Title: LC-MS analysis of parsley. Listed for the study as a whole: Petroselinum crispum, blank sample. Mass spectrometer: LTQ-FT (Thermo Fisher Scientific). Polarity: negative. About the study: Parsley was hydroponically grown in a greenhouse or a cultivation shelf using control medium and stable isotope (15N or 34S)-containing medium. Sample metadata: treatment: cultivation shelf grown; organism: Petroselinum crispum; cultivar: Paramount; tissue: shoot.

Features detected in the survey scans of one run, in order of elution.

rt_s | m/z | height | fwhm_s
772 | 819.2622 | 7.2e4 | 7
772 | 1430.4584 | 6.1e4 | 7
772 | 1074.8297 | 5.2e4 | 6
772 | 732.2084 | 2.1e4 | 9
774 | 389.1212 | 3.8e4 | 23
774 | 225.0615 | 2.9e4 | 17
774 | 1381.9663 | 2.8e4 | 11
775 | 431.1045 | 5.9e4 | 33
775 | 614.2172 | 2.8e4 | 13
775 | 387.1069 | 2.5e4 | 19
777 | 729.2042 | 8.0e4 | 11
777 | 535.1521 | 2.8e4 | 23
779 | 377.0857 | 2.8e4 | 26
781 | 729.2090 | 8.7e4 | 10
781 | 387.1081 | 3.4e4 | 13
781 | 729.2611 | 2.3e4 | 21
783 | 1367.4632 | 8.1e4 | 21
783 | 789.6636 | 3.4e4 | 46
783 | 503.1258 | 2.3e4 | 24
785 | 145.8491 | 2.8e4 | 15
785 | 729.2675 | 2.2e4 | 21
787 | 533.1364 | 4.8e4 | 19
787 | 729.2539 | 4.6e4 | 22
787 | 690.9553 | 4.5e4 | 20
787 | 552.7647 | 3.7e4 | 20
787 | 505.1414 | 3.4e4 | 21
787 | 1105.5125 | 3.1e4 | 8
789 | 727.2149 | 5.4e4 | 26
789 | 207.0510 | 4.9e4 | 43
789 | 614.1913 | 4.5e4 | 10
789 | 1070.3433 | 2.3e4 | 9
791 | 191.0554 | 9.6e4 | 7
791 | 533.1545 | 5.4e4 | 24
794 | 773.2205 | 2.6e4 | 10
796 | 1074.3285 | 9.1e4 | 12
796 | 1074.8295 | 5.5e4 | 18
796 | 903.2681 | 5.4e4 | 14
796 | 614.1835 | 4.5e4 | 19
796 | 1245.3903 | 4.2e4 | 16
796 | 225.0617 | 4.1e4 | 10
796 | 106.6360 | 3.9e4 | 8
796 | 1233.4049 | 3.8e4 | 8
797 | 254.0519 | 1.1e5 | 24
797 | 399.1146 | 7.3e4 | 24
797 | 566.1577 | 6.5e4 | 11
797 | 227.0773 | 4.5e4 | 26
797 | 634.1244 | 3.1e4 | 11
797 | 533.1920 | 3.1e4 | 20
797 | 908.2738 | 2.7e4 | 14
797 | 976.2418 | 2.5e4 | 9
799 | 1123.3207 | 5.6e4 | 15
799 | 893.3016 | 2.8e4 | 11
799 | 779.1864 | 2.5e4 | 17
799 | 711.2209 | 2.5e4 | 17
799 | 533.1445 | 2.3e4 | 24
801 | 690.9670 | 6.3e4 | 19
801 | 789.6772 | 4.4e4 | 19
801 | 106.6361 | 3.9e4 | 16
801 | 966.1323 | 3.9e4 | 50
801 | 921.2882 | 2.9e4 | 17
801 | 1053.3389 | 2.6e4 | 7
801 | 1199.3957 | 2.5e4 | 8
801 | 391.1053 | 2.5e4 | 17
803 | 531.1569 | 1.0e5 | 22
803 | 925.2452 | 7.9e4 | 13
803 | 373.1352 | 6.8e4 | 31
803 | 401.1302 | 6.4e4 | 15
803 | 673.2260 | 6.1e4 | 50
803 | 614.1936 | 5.6e4 | 21
803 | 237.0617 | 5.4e4 | 14
803 | 675.7555 | 4.5e4 | 50
803 | 1381.9044 | 4.0e4 | 18
803 | 225.0614 | 3.9e4 | 32
803 | 1354.0196 | 3.5e4 | 53
803 | 565.1624 | 3.2e4 | 22
803 | 502.5253 | 2.8e4 | 15
803 | 519.9652 | 2.8e4 | 50
803 | 345.4857 | 2.4e4 | 39
803 | 533.3011 | 2.2e4 | 21
805 | 503.1622 | 1.1e5 | 15
805 | 614.2030 | 6.9e4 | 15
805 | 192.0589 | 6.4e4 | 19
805 | 690.9778 | 6.2e4 | 12
805 | 552.7836 | 5.8e4 | 14
805 | 381.1039 | 5.7e4 | 16
805 | 562.0761 | 5.4e4 | 50
805 | 781.1874 | 4.2e4 | 27
805 | 520.4669 | 4.1e4 | 41
805 | 502.5320 | 3.8e4 | 8
805 | 520.3413 | 3.3e4 | 53
805 | 368.5236 | 3.0e4 | 14
805 | 1267.3656 | 2.9e4 | 12
805 | 394.8462 | 2.7e4 | 17
805 | 561.6374 | 2.7e4 | 39
805 | 518.3418 | 2.6e4 | 48
805 | 963.5447 | 2.3e4 | 50
805 | 325.1690 | 2.3e4 | 20
805 | 518.5909 | 2.3e4 | 48
805 | 383.1313 | 2.1e4 | 14
807 | 1120.6263 | 6.9e4 | 48
807 | 1124.1281 | 6.5e4 | 47
807 | 748.6495 | 6.2e4 | 50
807 | 1122.3747 | 5.3e4 | 51
807 | 519.7148 | 3.4e4 | 51
807 | 502.5166 | 3.0e4 | 22
807 | 613.6957 | 2.7e4 | 43
807 | 368.5185 | 2.5e4 | 15
807 | 516.2343 | 2.5e4 | 55
807 | 751.7784 | 2.4e4 | 50
807 | 384.2099 | 2.2e4 | 16
807 | 517.4720 | 2.2e4 | 53
809 | 665.2152 | 1.2e5 | 12
809 | 552.7735 | 4.3e4 | 41
809 | 651.0948 | 4.1e4 | 13
809 | 383.1275 | 3.8e4 | 16
809 | 179.0557 | 2.9e4 | 10
809 | 383.1038 | 2.4e4 | 16
809 | 383.1016 | 2.3e4 | 10
811 | 605.1574 | 7.1e4 | 11
811 | 993.2124 | 4.6e4 | 15
811 | 289.0331 | 3.5e4 | 17
811 | 960.9702 | 2.2e4 | 52
813 | 297.0828 | 8.1e4 | 14
815 | 1093.3099 | 7.3e4 | 11
815 | 723.2197 | 2.5e4 | 11
815 | 1065.3388 | 2.3e4 | 8
816 | 751.1918 | 1.1e5 | 11
816 | 409.0754 | 8.5e4 | 12
816 | 439.0764 | 7.2e4 | 35
816 | 863.2891 | 5.1e4 | 12
816 | 981.2129 | 2.7e4 | 11
818 | 179.0563 | 6.9e4 | 9
818 | 359.1195 | 4.9e4 | 10
818 | 225.0618 | 3.2e4 | 22
820 | 179.0556 | 1.1e5 | 14
820 | 403.1094 | 4.9e4 | 11
820 | 634.1239 | 3.4e4 | 11
821 | 329.0726 | 3.5e4 | 12
821 | 677.1547 | 2.7e4 | 11
823 | 781.2036 | 1.0e5 | 38
823 | 341.1089 | 1.0e5 | 13
823 | 491.1617 | 5.8e4 | 14
823 | 617.1335 | 4.8e4 | 11
823 | 385.1350 | 4.6e4 | 8
823 | 1084.1858 | 4.0e4 | 14
823 | 209.0655 | 3.8e4 | 10
823 | 431.1042 | 3.3e4 | 13
823 | 547.1515 | 2.5e4 | 21
823 | 251.0410 | 2.5e4 | 15
825 | 439.0858 | 9.5e4 | 11
825 | 383.0831 | 9.0e4 | 9
825 | 742.0682 | 6.2e4 | 13
825 | 269.0515 | 4.0e4 | 14
825 | 227.0774 | 3.5e4 | 19
825 | 223.0461 | 2.6e4 | 10
825 | 769.2020 | 2.4e4 | 8
827 | 391.1456 | 3.8e4 | 8
827 | 267.0720 | 2.7e4 | 9
829 | 389.1300 | 1.2e5 | 8
829 | 477.1460 | 1.2e5 | 6
829 | 683.2250 | 1.1e5 | 15
829 | 563.1829 | 7.3e4 | 7
829 | 565.1622 | 3.2e4 | 13
829 | 523.1882 | 2.5e4 | 6
829 | 223.0455 | 2.4e4 | 16
831 | 603.1777 | 6.0e4 | 8
831 | 653.2137 | 3.4e4 | 5
831 | 519.1564 | 3.1e4 | 5
831 | 531.1563 | 2.9e4 | 10
831 | 711.2208 | 2.1e4 | 7
833 | 841.2458 | 7.7e4 | 5
833 | 443.1040 | 7.0e4 | 7
833 | 690.9620 | 5.9e4 | 12
833 | 499.0604 | 5.6e4 | 7
833 | 649.1824 | 5.6e4 | 7
833 | 1125.8894 | 5.3e4 | 12
833 | 779.2092 | 5.0e4 | 7
833 | 769.2238 | 4.9e4 | 5
833 | 355.0880 | 4.1e4 | 14
833 | 737.2348 | 3.6e4 | 9
833 | 346.0556 | 3.4e4 | 7
833 | 399.0779 | 3.4e4 | 12
833 | 985.2879 | 3.3e4 | 7
833 | 473.1509 | 2.9e4 | 5
833 | 471.0985 | 2.9e4 | 11
833 | 518.7156 | 2.8e4 | 12
833 | 681.1992 | 2.7e4 | 9
833 | 1129.4297 | 2.5e4 | 7
833 | 480.8142 | 2.3e4 | 12
833 | 796.1229 | 2.3e4 | 21
833 | 739.2134 | 2.2e4 | 19
833 | 394.8419 | 2.1e4 | 16
834 | 843.1051 | 1.2e5 | 10
834 | 964.8379 | 1.1e5 | 12
834 | 962.2545 | 1.1e5 | 12
834 | 517.7189 | 1.0e5 | 12
834 | 957.2560 | 1.0e5 | 7
834 | 617.1201 | 9.9e4 | 7
834 | 562.9567 | 9.7e4 | 12
834 | 750.2117 | 8.4e4 | 12
